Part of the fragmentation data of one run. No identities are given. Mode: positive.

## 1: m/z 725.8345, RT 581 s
<masses>117.0909 380.2442 380.7484 389.2498 409.2666 438.2882 438.7891 447.2916 467.3105 467.8104 496.3298 496.8341 505.3367 525.3522 563.3751 621.4199 679.4637 725.8354</masses>
<heights>6.7 4.6 3.8 5.2 8.9 10.3 3.8 7.0 7.8 4.6 7.3 4.1 6.6 4.8 6.4 4.9 5.5 100.0</heights>

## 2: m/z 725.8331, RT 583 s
<masses>117.0907 175.1327 186.1225 380.2462 389.2499 409.2663 438.2872 447.2911 467.3109 496.3323 496.8328 505.3339 525.3490 525.8560 563.3730 621.4186 679.4617 725.8334</masses>
<heights>7.2 4.6 4.2 7.7 5.5 8.6 8.5 7.7 8.3 7.1 4.4 6.6 6.1 4.2 5.4 5.7 5.8 100.0</heights>

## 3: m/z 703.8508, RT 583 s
<masses>87.0438 99.0806 108.0859 115.0758 117.0908 157.1231 159.1358 166.1264 175.1328 176.1360 184.0726 185.0759 233.1749 234.1777 337.1041 339.2885 365.1358 366.1401</masses>
<heights>17.4 5.7 9.9 12.9 40.5 11.2 5.0 8.1 21.0 5.6 100.0 8.7 6.9 4.3 10.1 16.2 59.0 9.2</heights>

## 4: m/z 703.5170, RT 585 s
<masses>87.0432 99.0793 108.0857 115.0752 117.0902 124.9997 157.1232 175.1301 184.0730 233.1742 291.2170 337.1071 339.2867 365.1346 366.1398</masses>
<heights>12.4 12.2 16.0 22.6 54.1 5.5 14.4 25.4 100.0 22.4 6.2 16.5 15.6 58.2 8.1</heights>

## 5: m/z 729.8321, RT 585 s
<masses>108.0869 115.0771 157.1218 175.1338 233.1798 337.1056 447.2928 563.3756 725.4966 725.8318 726.1683 726.5037 726.8401 727.1731 727.5093</masses>
<heights>3.3 2.6 3.5 2.9 2.7 3.2 2.2 2.7 2.4 14.6 100.0 67.0 34.3 7.8 4.6</heights>

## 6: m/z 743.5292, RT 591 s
<masses>115.0758 117.0894 175.1309 184.0703 337.1034 409.2632 437.2870 438.2831 438.7861 447.2911 467.3069 467.8072 505.3387 525.3470 563.3776 621.4210 679.4602 737.5074</masses>
<heights>46.7 71.3 36.5 100.0 59.1 64.6 37.8 35.1 38.7 72.7 63.3 43.7 46.1 46.4 40.1 38.7 46.4 74.3</heights>

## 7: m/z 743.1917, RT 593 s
<masses>117.0910 175.1326 184.0720 380.2437 389.2531 409.7655 438.2870 438.7911 447.2886 467.3095 496.3295 505.3308 563.3754 621.4219 679.4569 725.8392 737.5040 738.5010</masses>
<heights>90.9 68.8 52.5 53.3 100.0 48.3 77.3 51.7 62.5 51.7 72.4 75.1 55.5 59.4 54.2 51.4 72.1 70.5</heights>

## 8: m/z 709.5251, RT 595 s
<masses>108.0858 115.0754 117.0903 137.1070 157.1213 166.1278 175.1320 186.1242 215.1447 233.1734 331.2054 365.1357 366.1385 389.2505 447.2914 505.3258 563.3732 621.4155</masses>
<heights>36.0 15.9 20.4 19.8 19.8 10.7 22.0 10.6 7.2 14.7 7.3 100.0 20.0 9.7 10.0 10.5 15.5 8.4</heights>

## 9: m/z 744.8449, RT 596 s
<masses>117.0912 175.1316 184.0733 380.2460 389.2479 409.2661 438.2863 447.2932 467.3099 496.3389 505.3305 525.3488 554.3693 563.3752 621.4180 679.4609 737.4987 744.8490</masses>
<heights>11.2 7.4 7.4 12.4 7.6 15.7 12.6 12.2 10.7 9.0 7.4 9.9 12.7 11.1 9.5 8.2 7.8 100.0</heights>

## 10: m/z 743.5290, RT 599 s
<masses>87.0454 117.0909 175.1304 186.1251 380.2459 389.2534 409.2689 438.2839 447.2959 467.3083 496.3303 505.3364 525.3504 554.3698 563.3780 621.4211 679.4608 737.5061</masses>
<heights>50.8 98.4 51.7 46.4 52.7 94.7 95.0 57.9 56.9 100.0 59.9 72.8 68.7 56.3 73.7 64.9 67.3 59.9</heights>

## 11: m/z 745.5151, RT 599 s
<masses>157.1208 380.2508 409.2682 438.2901 438.7910 447.2952 467.3102 467.8124 496.3309 496.8347 505.3293 525.3566 554.3724 563.3754 583.3902 679.4587 737.5078 745.5151</masses>
<heights>8.8 10.8 9.6 10.9 8.1 10.2 11.6 9.6 9.6 8.1 9.4 9.1 10.0 10.7 8.1 10.3 8.9 100.0</heights>

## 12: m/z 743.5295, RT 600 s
<masses>117.0912 175.1332 186.1228 380.2439 389.2510 409.2655 438.2879 438.7894 447.2949 467.3093 496.3261 496.8328 505.3361 525.3516 563.3740 621.4172 679.4634 737.5082</masses>
<heights>53.9 66.2 42.2 45.2 51.0 48.1 100.0 49.8 72.1 82.0 48.3 35.1 45.7 55.0 55.3 37.2 37.7 52.9</heights>

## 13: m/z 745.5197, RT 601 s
<masses>117.0903 175.1318 389.2492 409.2636 438.2888 438.7906 447.2940 467.3104 467.8134 496.3319 496.8308 505.3356 525.3488 554.3731 563.3771 679.4626 737.5054 745.5181</masses>
<heights>10.0 8.4 8.3 13.0 15.2 8.8 11.5 17.0 10.4 14.0 10.7 9.9 13.9 10.9 7.4 7.7 12.8 100.0</heights>

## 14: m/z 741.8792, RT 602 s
<masses>117.0904 175.1328 186.1229 233.1760 389.2529 409.2675 438.2893 447.2967 467.3091 467.8101 496.3301 496.8331 505.3339 525.3519 525.8533 621.4203 679.4609 737.5024</masses>
<heights>79.4 72.3 44.8 47.4 52.2 74.3 76.8 70.2 100.0 51.0 75.9 61.9 69.7 47.2 43.2 58.3 58.6 59.0</heights>

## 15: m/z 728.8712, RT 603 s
<masses>87.0441 108.0859 115.0758 117.0908 137.1069 157.1214 175.1324 233.1734 447.2922 563.3776 621.4250 679.4618 725.4971 725.8367 726.1692 726.5035 726.8442 727.1694</masses>
<heights>9.3 21.0 12.2 23.1 10.3 11.1 18.3 15.5 7.3 8.9 7.7 9.7 68.7 100.0 60.5 40.5 17.7 7.9</heights>

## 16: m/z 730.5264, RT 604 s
<masses>87.0439 99.0809 108.0859 115.0748 117.0913 137.1070 157.1210 166.1288 175.1324 186.1256 233.1734 337.1072 389.2509 447.2927 505.3353 563.3769 621.4146 679.4545</masses>
<heights>26.5 33.0 75.4 44.1 100.0 70.6 41.3 34.4 75.0 23.5 44.8 22.6 16.8 25.6 26.2 21.0 18.1 15.7</heights>

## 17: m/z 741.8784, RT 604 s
<masses>117.0914 175.1315 380.2458 389.2505 409.2670 409.7688 438.2887 438.7903 447.2951 467.3069 467.8141 496.3322 505.3333 525.3508 563.3775 583.3950 679.4640 737.5022</masses>
<heights>100.0 67.8 56.1 54.3 85.4 51.3 99.6 56.4 83.9 85.8 62.8 92.3 89.0 73.7 62.8 45.7 54.1 57.7</heights>

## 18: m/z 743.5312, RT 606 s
<masses>117.0907 175.1323 380.2443 389.2509 409.2656 438.2882 438.7875 447.2938 467.3078 496.3285 496.8270 505.3332 525.3535 563.3762 583.3980 621.4152 679.4598 737.5014</masses>
<heights>91.4 83.9 68.3 66.6 80.6 93.3 47.2 100.0 93.1 79.1 51.8 60.8 82.2 66.2 45.9 71.8 70.4 99.9</heights>

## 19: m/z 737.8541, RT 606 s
<masses>117.0903 157.1222 175.1327 186.1247 233.1740 351.2244 380.2454 389.2487 409.2684 438.2890 438.7904 447.2919 467.3068 496.3285 505.3333 563.3763 621.4188 679.4600</masses>
<heights>86.8 43.8 59.7 60.8 37.9 35.4 46.6 46.6 49.7 100.0 36.1 86.7 84.2 77.2 73.5 71.2 67.8 49.9</heights>

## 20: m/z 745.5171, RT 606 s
<masses>117.0905 175.1316 380.2458 389.2498 409.2674 438.2888 438.7894 447.2936 467.3082 496.3329 496.8317 505.3349 525.3516 554.3701 563.3741 621.4210 737.5020 745.5156</masses>
<heights>9.0 8.2 11.7 9.7 13.3 15.4 8.3 10.7 15.6 10.6 8.7 11.3 9.0 8.6 9.7 8.6 10.0 100.0</heights>

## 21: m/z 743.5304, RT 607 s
<masses>117.0908 175.1319 186.1235 380.2466 389.2510 409.2654 438.2870 438.7883 447.2923 467.3104 467.8118 496.3318 505.3315 525.3541 563.3729 621.4196 679.4595 737.4997</masses>
<heights>80.9 71.6 69.7 62.1 63.7 100.0 78.0 56.1 94.7 94.6 55.5 72.5 70.8 77.1 61.4 76.3 54.2 80.3</heights>

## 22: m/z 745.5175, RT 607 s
<masses>117.0907 175.1328 389.2503 409.2674 438.2873 447.2930 467.3099 467.8118 496.3302 496.8321 505.3318 525.3523 554.3719 563.3761 621.4178 679.4595 737.5059 745.5161</masses>
<heights>9.9 7.8 8.6 12.6 18.8 13.6 15.4 7.6 15.3 9.5 8.0 8.6 7.4 7.4 7.9 8.8 12.6 100.0</heights>

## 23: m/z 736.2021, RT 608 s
<masses>115.0750 117.0902 175.1320 233.1750 380.2463 389.2491 409.2665 438.2878 438.7891 447.2936 467.3105 467.8127 496.3311 505.3347 525.3505 563.3770 621.4186 679.4623</masses>
<heights>37.2 100.0 68.8 36.8 52.1 65.7 73.2 66.9 42.9 64.7 65.8 38.3 73.4 58.4 51.6 50.4 38.7 44.1</heights>

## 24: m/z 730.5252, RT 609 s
<masses>87.0448 99.0808 108.0855 115.0754 117.0904 137.1064 157.1218 166.1274 175.1324 186.1247 195.1502 233.1740 389.2494 447.2981 505.3382 563.3813 621.4199 679.4586</masses>
<heights>38.6 35.9 83.9 46.7 100.0 37.6 50.6 44.0 92.4 21.4 18.9 65.3 23.1 26.2 29.5 17.0 24.0 18.0</heights>

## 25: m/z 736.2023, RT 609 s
<masses>117.0908 175.1325 186.1240 233.1745 380.2440 389.2494 409.2664 438.2899 447.2921 467.3084 467.8109 496.3311 505.3345 525.3510 554.3724 563.3777 621.4205 679.4581</masses>
<heights>100.0 88.0 47.6 51.6 63.4 55.2 65.8 88.3 95.3 78.6 56.0 82.0 67.7 47.8 52.0 55.9 52.1 53.5</heights>

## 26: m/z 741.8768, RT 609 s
<masses>117.0912 175.1319 380.2452 389.2502 409.2681 438.2870 447.2919 467.3092 467.8134 496.3303 496.8336 505.3345 525.3513 554.3705 563.3760 621.4175 679.4615 737.5031</masses>
<heights>84.4 54.4 65.5 71.1 86.6 90.3 100.0 95.5 61.0 84.3 61.4 54.4 56.0 53.6 63.7 59.7 61.7 62.4</heights>

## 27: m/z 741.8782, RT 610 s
<masses>117.0908 175.1326 380.2465 389.2496 409.2667 438.2888 438.7917 447.2900 467.3093 467.8129 496.3289 505.3335 525.3504 554.3712 563.3774 621.4172 679.4614 737.5018</masses>
<heights>74.2 52.2 57.2 69.7 79.4 98.1 47.2 75.8 100.0 51.6 75.3 56.2 71.2 53.3 65.0 67.7 62.7 71.9</heights>

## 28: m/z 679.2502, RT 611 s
<masses>337.1037 338.1063 365.1358 366.1396</masses>
<heights>50.7 9.0 100.0 26.6</heights>

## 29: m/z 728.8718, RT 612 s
<masses>87.0450 99.0799 108.0861 115.0745 117.0905 137.1069 157.1207 166.1267 175.1321 195.1493 233.1739 389.2496 447.2928 505.3371 563.3772 679.4598 725.8312 726.1680</masses>
<heights>28.5 26.0 100.0 27.4 79.5 51.8 40.7 29.6 71.9 14.7 30.7 18.8 26.5 26.2 19.0 18.5 41.0 29.3</heights>

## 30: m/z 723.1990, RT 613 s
<masses>81.0725 87.0447 99.0814 108.0861 115.0755 117.0905 118.0964 137.1049 157.1227 175.1332 233.1752 234.1782 309.2218 425.3109 467.3147 467.8078 525.3489 621.4403</masses>
<heights>5.1 28.9 26.4 23.9 39.1 100.0 8.0 16.9 27.4 54.2 23.0 5.3 6.3 6.3 8.3 5.3 5.6 8.5</heights>

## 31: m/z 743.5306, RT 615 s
<masses>117.0910 175.1329 380.2458 389.2509 409.2669 438.2880 447.2915 467.3100 467.8120 496.3302 496.8308 505.3354 525.3507 554.3734 563.3763 621.4189 679.4639 737.5022</masses>
<heights>100.0 70.1 67.8 67.0 92.5 93.4 89.1 96.8 53.2 85.3 51.5 75.0 67.3 67.9 64.5 83.8 82.7 91.1</heights>

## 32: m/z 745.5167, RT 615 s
<masses>117.0910 175.1317 186.1244 380.2465 389.2519 409.2663 438.2881 447.2929 467.3098 496.3303 496.8315 505.3340 525.3515 554.3726 621.4205 679.4623 737.5040 745.5154</masses>
<heights>11.3 7.9 8.1 11.4 9.1 14.2 19.7 11.8 14.2 11.9 8.4 8.2 12.2 8.0 8.5 9.6 9.8 100.0</heights>

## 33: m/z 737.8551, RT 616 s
<masses>117.0905 157.1217 175.1324 186.1238 233.1736 380.2460 389.2496 409.2669 438.2882 447.2926 467.3097 496.3302 505.3345 525.3525 554.3710 563.3750 621.4199 679.4593</masses>
<heights>100.0 40.7 85.0 44.4 56.2 57.8 65.0 78.4 85.0 88.0 83.3 71.6 72.5 45.9 38.5 55.4 69.6 60.8</heights>

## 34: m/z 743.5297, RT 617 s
<masses>117.0909 175.1321 380.2456 389.2497 409.2664 438.2877 438.7902 447.2922 467.3102 467.8101 496.3297 505.3336 525.3527 554.3737 563.3751 621.4185 679.4602 737.5035</masses>
<heights>72.5 59.3 47.7 70.0 66.7 100.0 44.2 81.2 74.1 53.3 84.9 76.0 64.9 45.1 71.4 72.8 57.0 77.7</heights>

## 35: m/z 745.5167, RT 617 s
<masses>117.0912 380.2447 389.2511 409.2681 438.2886 438.7915 447.2911 467.3096 467.8110 496.3292 505.3342 525.3503 554.3720 563.3768 621.4205 679.4596 737.5029 745.5170</masses>
<heights>9.7 8.6 9.4 12.1 13.0 8.2 13.2 14.1 7.5 12.6 10.0 12.1 10.1 8.7 10.4 9.9 12.5 100.0</heights>

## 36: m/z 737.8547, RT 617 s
<masses>117.0908 157.1209 175.1322 186.1246 233.1739 380.2448 389.2495 409.2675 438.2883 447.2922 467.3096 496.3295 505.3356 525.3527 554.3752 563.3755 621.4193 679.4639</masses>
<heights>100.0 40.7 78.1 48.4 53.4 56.7 66.0 59.3 99.0 79.4 78.0 61.4 79.5 54.5 40.2 52.0 54.6 58.1</heights>

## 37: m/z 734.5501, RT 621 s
<masses>115.0747 117.0905 157.1214 175.1331 186.1229 233.1742 380.2456 389.2492 409.2683 438.2886 447.2931 467.3094 496.3301 505.3339 525.3540 563.3773 621.4182 679.4592</masses>
<heights>35.5 100.0 45.3 74.0 52.3 45.1 43.7 65.7 62.3 82.4 75.2 70.5 55.9 67.3 63.7 61.7 64.2 58.8</heights>

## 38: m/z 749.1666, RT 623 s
<masses>117.0904 175.1326 621.4193 679.4633 745.1807 745.5156 745.8506 746.1849 746.5164 746.8552</masses>
<heights>2.6 2.2 2.4 2.9 14.4 100.0 62.4 29.3 10.7 3.6</heights>

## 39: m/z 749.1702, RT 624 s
<masses>175.1312 621.4211 679.4574 737.5115 745.1821 745.5159 745.8519 746.1862 746.5204 746.8553</masses>
<heights>2.1 2.5 2.1 2.3 19.6 100.0 71.7 38.1 10.8 4.3</heights>

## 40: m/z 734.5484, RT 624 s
<masses>108.0857 117.0910 157.1206 175.1324 186.1244 233.1743 380.2451 389.2514 409.2688 438.2884 447.2930 467.3078 496.3322 505.3345 525.3522 563.3770 621.4188 679.4592</masses>
<heights>36.0 100.0 47.3 74.1 34.4 43.6 38.3 47.8 54.1 68.9 74.3 60.8 49.3 57.1 32.7 50.5 52.5 44.1</heights>

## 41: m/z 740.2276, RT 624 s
<masses>117.0909 175.1323 380.2452 389.2509 409.2668 438.2874 438.7907 447.2937 467.3088 467.8116 496.3308 505.3338 525.3528 554.3731 563.3771 621.4181 679.4604 737.5037</masses>
<heights>67.0 55.5 56.0 63.9 94.9 100.0 50.5 76.0 95.0 42.4 89.4 59.7 70.1 47.1 55.3 48.2 50.3 60.8</heights>

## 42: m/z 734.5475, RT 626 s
<masses>108.0858 117.0905 157.1215 175.1326 233.1741 380.2466 389.2502 409.2680 438.2886 447.2918 467.3108 496.3290 505.3340 525.3491 554.3719 563.3787 621.4188 679.4600</masses>
<heights>47.0 100.0 47.8 85.4 48.2 44.5 68.8 58.5 62.4 74.0 57.4 60.3 75.2 44.1 38.0 59.6 46.4 37.6</heights>

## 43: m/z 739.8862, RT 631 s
<masses>117.0906 175.1322 186.1241 380.2456 389.2521 409.2674 438.2892 447.2928 467.3095 467.8118 496.3307 505.3343 525.3550 554.3727 563.3731 621.4167 679.4606 737.5040</masses>
<heights>77.0 64.7 53.1 79.3 67.5 89.0 99.9 94.3 100.0 57.4 80.1 77.5 81.2 51.5 67.0 68.9 56.9 75.4</heights>

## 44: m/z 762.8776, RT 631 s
<masses>99.0788 117.0904 175.1312 389.2527 409.2686 438.2857 484.2892 496.3286 505.3350 525.3549 554.3715 563.3809 583.8915 679.4630 737.5007 744.8425 745.1848 745.5123</masses>
<heights>38.0 100.0 74.1 52.1 66.7 90.8 39.5 40.3 48.4 67.8 39.0 41.4 49.5 37.7 58.9 81.2 39.8 56.5</heights>

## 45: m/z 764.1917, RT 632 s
<masses>117.0900 157.1235 175.1331 408.2619 409.2698 447.2917 467.3060 467.8091 496.3300 525.3550 554.3735 563.3748 621.4203 679.4643 737.4985 744.8310 745.1838 764.1919</masses>
<heights>15.4 15.4 19.7 12.0 13.4 12.9 17.8 12.3 16.3 15.4 18.3 12.3 11.8 15.0 14.0 12.1 13.5 100.0</heights>

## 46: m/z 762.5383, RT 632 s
<masses>117.0895 157.1234 175.1341 233.1748 389.2481 409.2626 409.7703 447.2920 467.3123 496.3318 496.8304 525.3533 583.8898 621.4254 679.4592 737.5062 744.8464 745.1824</masses>
<heights>100.0 40.9 64.8 60.9 41.7 48.1 36.8 56.3 40.4 49.1 42.8 46.1 33.0 42.4 47.6 49.4 43.5 55.6</heights>

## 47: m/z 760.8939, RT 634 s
<masses>99.0809 115.0754 117.0910 175.1315 186.1246 389.2511 409.2639 438.2853 438.7868 447.2908 467.3101 496.3276 554.3720 563.3774 583.3909 621.4120 679.4692 737.5099</masses>
<heights>53.2 43.6 66.7 52.0 46.8 62.0 45.7 100.0 50.4 48.4 60.6 84.7 45.4 44.3 45.9 45.7 49.5 55.8</heights>

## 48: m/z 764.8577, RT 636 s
<masses>99.0806 115.0747 117.0919 389.2512 409.2684 438.2912 447.2917 467.3068 467.8096 496.3308 525.3481 554.3719 563.3746 583.3967 621.4222 679.4593 737.5005 764.8624</masses>
<heights>13.8 17.7 12.5 12.2 18.2 12.2 12.3 20.0 14.2 18.4 13.2 18.2 12.1 11.6 16.7 12.4 17.1 100.0</heights>

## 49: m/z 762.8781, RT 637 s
<masses>117.0901 157.1213 175.1319 186.1237 389.2531 409.2720 409.7707 438.2905 447.2925 467.3101 467.8125 496.3305 505.3329 525.3508 563.3796 612.4130 679.4577 737.5002</masses>
<heights>100.0 58.6 61.0 68.6 66.4 55.6 44.9 75.3 65.9 69.8 47.8 78.9 55.9 56.7 54.7 40.5 54.1 56.4</heights>

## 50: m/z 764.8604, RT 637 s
<masses>99.0803 117.0898 175.1324 186.1239 389.2512 409.2657 438.2892 447.2888 467.3096 496.3321 496.8314 505.3342 525.3564 563.3747 583.8878 679.4606 737.4991 764.8644</masses>
<heights>12.6 14.3 12.9 12.9 11.1 16.4 20.5 12.7 23.4 21.2 10.3 12.8 18.0 14.6 14.0 12.0 16.0 100.0</heights>

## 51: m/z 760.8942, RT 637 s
<masses>99.0807 117.0910 175.1316 233.1753 380.2463 389.2521 409.2702 438.2899 438.7918 447.2938 467.3061 496.3332 505.3323 525.3471 554.3706 621.4187 679.4587 737.5059</masses>
<heights>52.6 100.0 51.7 47.9 59.7 52.1 62.0 86.8 58.7 66.2 54.8 88.1 48.7 61.8 60.2 46.8 46.7 53.7</heights>

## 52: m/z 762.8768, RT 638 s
<masses>117.0903 175.1326 186.1236 233.1710 380.2451 389.2515 409.2646 438.2896 447.2903 467.3080 496.3317 505.3358 525.3494 554.3757 563.3737 621.4169 679.4626 737.5018</masses>
<heights>73.4 56.0 51.4 54.0 53.7 56.4 82.3 61.2 76.1 100.0 69.7 60.2 54.5 52.1 66.3 73.6 73.4 66.6</heights>

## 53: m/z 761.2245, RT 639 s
<masses>117.0899 175.1326 186.1255 380.2466 389.2497 409.2696 409.7682 438.2893 447.2952 467.3101 496.3299 496.8302 505.3325 525.3497 563.3755 583.3945 621.4197 737.5093</masses>
<heights>84.5 72.8 71.1 48.0 47.9 81.7 50.7 100.0 81.5 90.8 81.0 53.5 88.5 56.2 51.2 48.0 55.4 58.8</heights>

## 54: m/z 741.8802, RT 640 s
<masses>117.0909 175.1323 186.1252 380.2462 389.2505 409.2679 438.2860 438.7894 447.2897 467.3060 467.8067 496.3279 505.3364 525.3506 554.3710 621.4175 679.4595 737.5023</masses>
<heights>100.0 68.6 42.3 42.0 55.6 61.6 78.2 42.4 62.8 74.7 38.9 47.5 62.2 43.1 52.1 57.9 49.4 63.0</heights>

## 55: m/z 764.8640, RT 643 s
<masses>117.0910 175.1330 186.1248 389.2515 409.2671 438.2884 438.7896 447.2928 467.3107 496.3334 505.3336 525.3509 554.3718 563.3760 621.4199 679.4593 737.4999 764.8632</masses>
<heights>15.8 10.3 10.5 11.0 14.6 17.5 11.4 15.8 19.4 16.0 11.7 13.1 11.6 9.7 11.2 10.7 12.6 100.0</heights>

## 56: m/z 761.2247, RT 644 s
<masses>117.0911 175.1335 186.1232 380.2476 389.2509 409.2677 438.2872 438.7910 447.2902 467.3098 496.3294 496.8329 505.3357 525.3517 554.3706 563.3776 679.4612 737.5018</masses>
<heights>100.0 51.7 52.7 49.6 62.1 84.5 81.6 44.7 66.4 75.1 63.5 43.3 58.8 62.0 43.5 45.1 49.5 55.6</heights>

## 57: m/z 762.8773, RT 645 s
<masses>117.0914 175.1328 186.1246 380.2463 389.2517 409.2664 438.2897 447.2921 467.3078 467.8108 496.3304 505.3373 525.3531 563.3771 583.3919 621.4159 679.4568 737.5043</masses>
<heights>88.6 75.4 62.0 62.9 65.7 96.8 87.6 83.1 88.4 64.5 76.4 100.0 89.8 59.2 58.3 91.0 74.8 86.5</heights>

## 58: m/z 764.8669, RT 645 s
<masses>117.0906 175.1330 380.2477 389.2504 409.2652 438.2872 447.2917 467.3100 467.8112 496.3292 505.3333 525.3511 554.3729 563.3743 621.4185 679.4616 737.5040 764.8640</masses>
<heights>14.9 10.3 10.8 13.0 15.5 24.4 13.5 17.2 12.6 14.6 11.4 13.0 11.3 11.1 10.2 11.5 16.5 100.0</heights>

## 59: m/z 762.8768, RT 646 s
<masses>117.0909 157.1199 175.1319 380.2470 389.2521 409.2672 438.2876 447.2908 467.3091 496.3292 496.8309 505.3346 525.3516 554.3706 563.3752 621.4185 679.4604 737.5016</masses>
<heights>100.0 46.9 91.0 58.0 55.3 69.9 83.7 89.6 88.4 64.6 51.3 92.4 73.8 66.7 65.8 58.8 69.7 71.8</heights>

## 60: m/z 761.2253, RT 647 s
<masses>117.0908 175.1329 186.1239 233.1747 380.2466 389.2511 409.2657 438.2876 447.2907 467.3104 496.3297 496.8350 505.3345 525.3517 563.3762 621.4199 679.4610 737.5029</masses>
<heights>79.4 64.1 62.4 44.6 53.1 59.1 71.1 73.9 70.1 100.0 78.9 49.2 53.8 84.1 57.0 48.2 72.3 70.0</heights>

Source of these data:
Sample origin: Homo sapiens
Instrument: maXis
Preparation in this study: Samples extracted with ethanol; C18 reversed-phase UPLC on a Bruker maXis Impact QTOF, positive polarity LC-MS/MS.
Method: C18 RP-UPLC maXis Impact positive mode
Material: oral cavity swab
Clinical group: healthy late preterm infant
Repository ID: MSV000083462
